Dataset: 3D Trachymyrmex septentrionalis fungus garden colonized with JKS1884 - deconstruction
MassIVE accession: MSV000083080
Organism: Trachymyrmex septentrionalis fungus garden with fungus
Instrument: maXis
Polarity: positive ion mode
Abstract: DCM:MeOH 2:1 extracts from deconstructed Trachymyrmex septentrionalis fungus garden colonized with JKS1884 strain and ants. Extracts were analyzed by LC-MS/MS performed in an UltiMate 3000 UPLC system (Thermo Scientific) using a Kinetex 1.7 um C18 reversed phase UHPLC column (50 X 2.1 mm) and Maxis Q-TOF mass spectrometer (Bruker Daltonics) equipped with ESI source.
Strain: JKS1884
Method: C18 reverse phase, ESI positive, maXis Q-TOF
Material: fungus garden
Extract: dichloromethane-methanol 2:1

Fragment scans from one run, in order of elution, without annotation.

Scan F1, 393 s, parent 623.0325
LOW: m/z 125.9918 245.9371 287.9481 289.9435 291.9389 329.9580 333.9482 351.9592 353.9536 373.9628 395.9673 457.9843 478.9846 559.0170
MID: m/z 331.9525 393.9696 413.9764 415.9713 455.9863 475.9937 541.0098
HIGH: m/z 477.9890 558.0146
TOP: m/z 540.0049 623.0313

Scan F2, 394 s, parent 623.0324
LOW: m/z 289.9440 290.9273 333.9466 351.9592 395.9630 457.9826 478.9836 559.0181
MID: m/z 331.9533 393.9678 413.9760 415.9696 455.9850 475.9920 541.0067
HIGH: m/z 477.9862 558.0131
TOP: m/z 540.0029 623.0286

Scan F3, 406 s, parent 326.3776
LOW: m/z 121.1034 184.2046 187.2228 324.3576
MID: m/z 186.2202
TOP: m/z 326.3762

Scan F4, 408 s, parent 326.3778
LOW: m/z 145.0500 184.2078 286.3055 310.3416 324.3588
HIGH: m/z 186.2226
TOP: m/z 326.3761

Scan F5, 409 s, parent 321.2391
LOW: m/z 97.1030 115.0399 119.0864 121.0312 121.1019 135.0815 137.1303 145.0495 145.1025 147.0776 150.0500 155.0566 162.1033 163.1176 164.9878 165.1265 173.1209 173.1405 175.1058 177.0868 181.1195 197.0368 201.1358 201.1658 229.1563 245.2216 247.1704 248.0600 275.1891 295.1043
MID: m/z 105.0714 123.1202 133.1032 149.0582 219.1372
TOP: m/z 321.2377

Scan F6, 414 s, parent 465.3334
LOW: m/z 108.0899 109.0176 135.1201 145.0831 157.1026 160.1228 162.0525 163.0809 175.1481 176.1021 181.1294 183.0631 189.1290 198.1176 200.1422 212.1636 225.0944 232.2182 237.1320 240.1434 255.1424 276.1575 283.1712 307.2216 336.1916 352.2765 355.3171 365.2049 413.3076 420.7998 427.3466
TOP: m/z 465.3296

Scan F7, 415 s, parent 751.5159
LOW: m/z 102.0984 106.0714 131.0888 135.1151 139.1149 147.0750 149.1343 164.1254 179.1024 184.1760 185.1357 206.1284 211.0597 240.1325 290.2492 292.1619 299.1524 311.1455 311.2538 317.1695 324.1561 333.2368 336.2359 369.3503 375.1734 421.1734 447.2245 503.3204 530.3616 545.3506 548.3112 557.3423 592.3572 597.3624 749.4791
TOP: m/z 751.5197

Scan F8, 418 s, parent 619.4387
LOW: m/z 291.9394 331.9543 351.9574 373.9644 395.9657 413.9760 457.9823 541.0068
MID: m/z 393.9720 415.9723 455.9854 475.9933 477.9890 558.0162
TOP: m/z 540.0059 619.4398

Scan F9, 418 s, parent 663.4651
LOW: m/z 109.1010 111.0485 119.0875 131.0896 152.1103 154.1330 159.1235 171.1263 180.1096 181.0807 184.0753 191.1050 195.0938 201.1000 207.1005 208.1099 215.1399 221.1161 222.1166 250.1129 260.2116 261.1451 263.1216 265.1551 275.1960 281.1336 288.0927 296.1514 298.3512 333.2104 335.2180 351.1738 351.2220 399.3251 504.3362
TOP: m/z 663.4655

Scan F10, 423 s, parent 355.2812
MID: m/z 297.3336 339.3790
HIGH: m/z 296.3304
TOP: m/z 338.3771 355.2806

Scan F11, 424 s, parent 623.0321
LOW: m/z 125.9925 287.9471 289.9446 329.9591 333.9496 351.9604 373.9614 457.9826 478.9861
MID: m/z 331.9535 393.9705 413.9780 415.9716 455.9856 475.9923 541.0077
HIGH: m/z 477.9893 558.0164
TOP: m/z 540.0057 623.0328

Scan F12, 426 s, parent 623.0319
LOW: m/z 289.9439 291.9383 329.9603 333.9473 351.9590 353.9532 373.9639 395.9671 457.9817 478.9875
MID: m/z 331.9541 393.9709 413.9788 415.9712 455.9870 475.9944 541.0089
HIGH: m/z 477.9887 558.0156
TOP: m/z 540.0065 623.0322

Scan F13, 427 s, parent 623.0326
LOW: m/z 125.9928 289.9438 290.9288 291.9385 329.9577 331.9525 351.9596 353.9572 373.9629 395.9666 457.9821 478.9841
MID: m/z 393.9705 413.9781 415.9718 455.9870 475.9934 541.0089 558.0174
HIGH: m/z 477.9891
TOP: m/z 540.0063 623.0319

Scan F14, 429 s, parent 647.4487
LOW: m/z 176.1101 185.1317 191.1124 219.1382 221.1263 248.1416 252.1279 261.1422 279.1292 289.2118 301.2075 318.2095 319.2187 334.2126 350.1977 475.3334 560.3604 561.3772
MID: m/z 195.1005 207.0964 209.1116 235.1303 317.2069 333.2020 336.2206 351.2109 353.2251 520.3310 559.3635 629.4294 645.4424 647.4464
HIGH: m/z 251.1235 519.3289
TOP: m/z 247.1312 335.2172

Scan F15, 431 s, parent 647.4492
LOW: m/z 121.1007 166.0949 176.1160 189.1238 190.1253 205.1185 207.1020 209.1165 219.1347 221.1119 261.1421 265.1572 275.1938 282.1368 323.1949 353.2296 461.3227 491.3414 506.3404 559.3530 645.4341
MID: m/z 175.1084 234.1255 248.1370 251.1250 281.1338 317.2109 318.2132 319.2206 333.2040 335.2157 351.2088 519.3281 647.4468
HIGH: m/z 195.1002
TOP: m/z 247.1302

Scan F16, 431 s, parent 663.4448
LOW: m/z 191.1091 196.1033 219.1405 317.1805 318.2115 319.2320 334.2128 352.2144 433.2966 463.2710 475.3370 477.3125 489.3217 573.3286
MID: m/z 195.0984 207.0981 248.1340 263.1249 267.1197 317.2081 333.1994 335.2195 349.1920 351.2204 391.2486 447.2365 448.2473 503.3256 517.3157 533.3029 535.3195 557.3451 575.3502 622.0299 661.4361
TOP: m/z 247.1319

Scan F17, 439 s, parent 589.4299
LOW: m/z 109.1033 133.1047 163.1481 277.2107
MID: m/z 412.3660
HIGH: m/z 411.3612
TOP: m/z 589.4266

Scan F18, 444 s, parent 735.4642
MID: m/z 207.0977 263.1235 349.1604 389.2289 405.2252 405.2589 437.2511 445.2549 448.2337 449.2453 462.2529 475.2680 517.3480 608.3475
HIGH: m/z 211.0573 335.1462 379.2794 435.2333 451.3152 452.3192 461.2494 463.2661 487.2648 501.2802 557.3432 573.3439 573.3666 576.3555 589.3683 607.3431 735.4639
TOP: m/z 407.2378 423.2337 447.2327 575.3538 647.3771

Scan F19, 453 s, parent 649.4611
LOW: m/z 99.0816 133.1008 176.0773 239.1389 378.2183 435.2698 531.3731 631.4569
MID: m/z 208.1029 221.1163 223.1285 225.1115 235.1284 237.1092 247.1298 263.1268 281.1353 309.1371 317.1951 319.2234 336.2224 337.2219 351.2103 353.2317 407.2453 507.3334 517.2998 559.3524 629.4371 647.4652 649.4661
HIGH: m/z 195.0993 207.0975 520.3312
TOP: m/z 335.2201 519.3300

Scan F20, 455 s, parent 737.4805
MID: m/z 209.1129 277.1393 294.1436 319.2223 323.1525 333.2052 336.1526 406.2272 424.2365 449.2509 462.2527 591.3853 608.3467
HIGH: m/z 207.0992 211.0569 223.1321 253.1025 322.1394 335.1445 405.2236 405.2624 407.2399 421.2585 435.2351 461.2530 474.3754 559.3601 573.3433 575.3911 578.3748 607.3438
TOP: m/z 263.1266 423.2368 447.2371 577.3744 737.4777

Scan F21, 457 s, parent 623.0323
LOW: m/z 287.9472 289.9431 291.9371 329.9571 333.9494 351.9587 353.9571 373.9621 457.9837 478.9871 541.0068 620.7040
MID: m/z 331.9544 393.9691 413.9771 415.9704 455.9865 475.9939
HIGH: m/z 477.9879 558.0170
TOP: m/z 540.0060 623.0319

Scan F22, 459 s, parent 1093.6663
LOW: m/z 247.1326 293.2063 333.2053 429.2250 457.2573 545.3007 555.3297 563.3381 588.3429 589.3345 599.3487 601.3470 603.3558 615.3439 627.3559 629.3672 641.3874 667.6547 673.4112 699.4421 716.4500 739.4487 751.4630 756.4359 787.4691 844.5623 845.4609 1005.5786 1006.5754 1043.6710 1059.6571 1060.6681
MID: m/z 933.5636 934.5594 947.5701
TOP: m/z 1093.6646

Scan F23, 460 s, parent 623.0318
LOW: m/z 289.9432 291.9378 333.9473 351.9579 353.9538 457.9831 559.0208
MID: m/z 331.9532 393.9689 413.9766 415.9719 455.9866 475.9922 541.0098
HIGH: m/z 477.9890 558.0157
TOP: m/z 540.0059 623.0326

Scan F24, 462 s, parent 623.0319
LOW: m/z 269.9372 287.9471 289.9434 351.9599 353.9551 373.9657 457.9820 478.9875
MID: m/z 331.9529 393.9721 413.9754 415.9723 455.9872 475.9927 541.0096
HIGH: m/z 477.9894 558.0157
TOP: m/z 540.0061 623.0322

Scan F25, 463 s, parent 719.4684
MID: m/z 184.0769 211.0580 221.1152 223.1313 239.2361 277.1447 295.1530 307.1494 319.2243 391.2428 405.2302 435.2391 463.2606 465.2390 475.2690 501.2545 531.2911 547.3565 557.3507 575.3569 589.3446 590.3414 621.4874 632.3763
HIGH: m/z 239.1220 263.1281 447.2344 479.2552 519.2929 559.3547 573.3805 578.5183 631.3857 717.4474 719.4747
TOP: m/z 577.5151

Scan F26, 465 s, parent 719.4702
LOW: m/z 211.0582 247.2442 309.1277 392.2194 579.5533
MID: m/z 184.0766 239.2329 263.1298 265.2524 311.1504 313.2806 335.1472 349.1558 379.2091 421.2259 435.2387 449.2604 461.2583 463.2823 465.2473 477.2462 479.2627 501.2799 531.2895 589.3420 590.3337 599.5062 621.4919 622.5001 629.3775 631.3777 717.3775 717.4579 719.4607
HIGH: m/z 578.5198
TOP: m/z 577.5182

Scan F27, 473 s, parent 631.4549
LOW: m/z 151.0761 175.1073 191.1462 195.1010 259.2028 275.2083 301.2161 318.2114 320.2345 321.2422 333.2173 334.2116 337.1999 351.2116 391.2495 392.2437 411.2665 461.3237 489.3294 501.3165 505.3422 535.3768 544.3656 545.3799 613.4598
MID: m/z 207.0981 247.1278 317.2065 319.2255 336.2237 504.3338 543.3677 631.4576
HIGH: m/z 335.2178 629.4371
TOP: m/z 503.3385

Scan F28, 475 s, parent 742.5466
MID: m/z 98.0634 108.0824 109.1000 119.0885 121.0996 123.0847 126.0878 131.0878 143.0879 147.0822 161.0971 166.1015 193.1979 217.1986 233.1901 236.1512 245.2260 261.2214 262.2500 265.2494 273.2245 273.2556 275.2342 278.2456 291.2390 309.2582 330.1339 599.5055
HIGH: m/z 257.2239 274.2541 290.2465 292.2601 308.2608 603.5311
TOP: m/z 138.0935 272.2570

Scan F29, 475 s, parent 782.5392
LOW: m/z 185.0780 221.0801 295.1133 321.2552 330.1478 391.2993 405.3117 420.3036 555.3297 584.3644 599.4975 600.3640 613.3658 764.5144 765.5229
MID: m/z 185.0403 202.0415 312.1154 313.1223 320.2540 390.2952 404.3091 554.3267 582.3611 583.3635 612.3679
HIGH: m/z 201.0357 203.0507 782.5341
TOP: m/z 184.0720

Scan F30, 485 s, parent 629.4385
LOW: m/z 175.1465 195.1045 219.0988 221.1148 234.1192 235.1314 248.1410 262.1478 303.1888 321.2379 336.2191 337.2291 429.2589 445.2921 500.3491 502.3182 503.3277 513.3580 545.3849 611.4292 615.4470
MID: m/z 207.1007 233.1160 261.1454 263.1245 305.1365 318.2126 333.2036 389.2270 542.3511 629.4426
HIGH: m/z 247.1291 335.2165 501.3188
TOP: m/z 317.2087 541.3486
